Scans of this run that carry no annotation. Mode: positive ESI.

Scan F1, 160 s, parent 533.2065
128.9537	12
274.9103	5
277.0946	63
278.0983	100
279.1009	58
435.7592	4
453.7696	20

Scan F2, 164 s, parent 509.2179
90.1050	4
104.9921	6
115.1354	5
128.9535	100
186.0653	4
193.8874	4
205.0379	4
223.1029	4
234.1506	4
237.1023	5
254.0926	56
255.0959	27
262.9812	43
266.1374	4
344.9827	8
442.7983	4

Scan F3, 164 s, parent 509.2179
237.1221	44
254.0418	32
255.0862	100
265.0801	6
277.1929	13
278.0132	4
293.1104	6
315.9142	10
328.6530	5
344.9192	57
350.0472	6
350.8579	4
425.6854	5
427.0309	87
444.0549	5
447.4486	4
449.1454	11
451.2405	6
464.9504	5
466.0972	14
484.0139	12
491.3134	10

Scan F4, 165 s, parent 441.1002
128.9534	11
186.9121	100
204.9124	3
277.0947	96

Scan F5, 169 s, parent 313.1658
85.0704	6
111.0635	3
113.0143	5
123.0067	20
145.0964	12
151.1948	10
162.0176	13
181.0841	5
227.0194	8
237.1901	23
239.2495	15
240.1422	16
243.1950	3
250.2557	48
255.1737	3
257.2753	6
269.0152	100
295.3216	29

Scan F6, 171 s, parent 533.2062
128.9538	19
192.0717	4
274.9114	9
277.0948	68
278.0983	100
279.1010	59
430.8047	3
435.7564	8
453.7690	41

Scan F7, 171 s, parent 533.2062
277.0685	72
278.0645	100
279.0950	65
339.9958	4

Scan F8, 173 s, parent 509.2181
181.0740	7
237.0818	48
254.1998	36
255.1273	100
267.0522	14
283.1957	9
309.0616	13
315.0874	14
316.0361	16
324.1873	7
373.0517	8
409.1833	11
427.0136	10
449.2882	28
465.0668	37
477.2486	11
491.2297	57
492.1960	11
497.4071	8
500.5071	16
501.2317	8
503.7538	11

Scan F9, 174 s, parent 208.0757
180.0811	19
208.0760	100

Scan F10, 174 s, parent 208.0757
138.1839	3
149.1374	26
149.9803	10
164.1737	5
165.0553	9
166.1416	5
167.0550	10
180.1073	100
190.2210	33
190.9352	7

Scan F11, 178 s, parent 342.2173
199.0788	17
262.8883	100
283.0996	22
299.1120	4
299.8956	4
300.8854	75
318.8961	48

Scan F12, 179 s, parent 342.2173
84.8921	14
151.1059	8
199.0057	11
204.1745	9
221.0161	9
241.1561	10
245.0493	10
255.3082	17
256.9590	12
262.9439	11
279.0824	20
281.0182	11
282.0714	17
283.0897	100
286.2546	18
296.1415	14
300.8675	35
307.2356	27
310.2355	9
324.2473	51
325.0408	25
325.9381	8

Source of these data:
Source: Homo sapiens
Instrument: LTQ Velos ETD
Study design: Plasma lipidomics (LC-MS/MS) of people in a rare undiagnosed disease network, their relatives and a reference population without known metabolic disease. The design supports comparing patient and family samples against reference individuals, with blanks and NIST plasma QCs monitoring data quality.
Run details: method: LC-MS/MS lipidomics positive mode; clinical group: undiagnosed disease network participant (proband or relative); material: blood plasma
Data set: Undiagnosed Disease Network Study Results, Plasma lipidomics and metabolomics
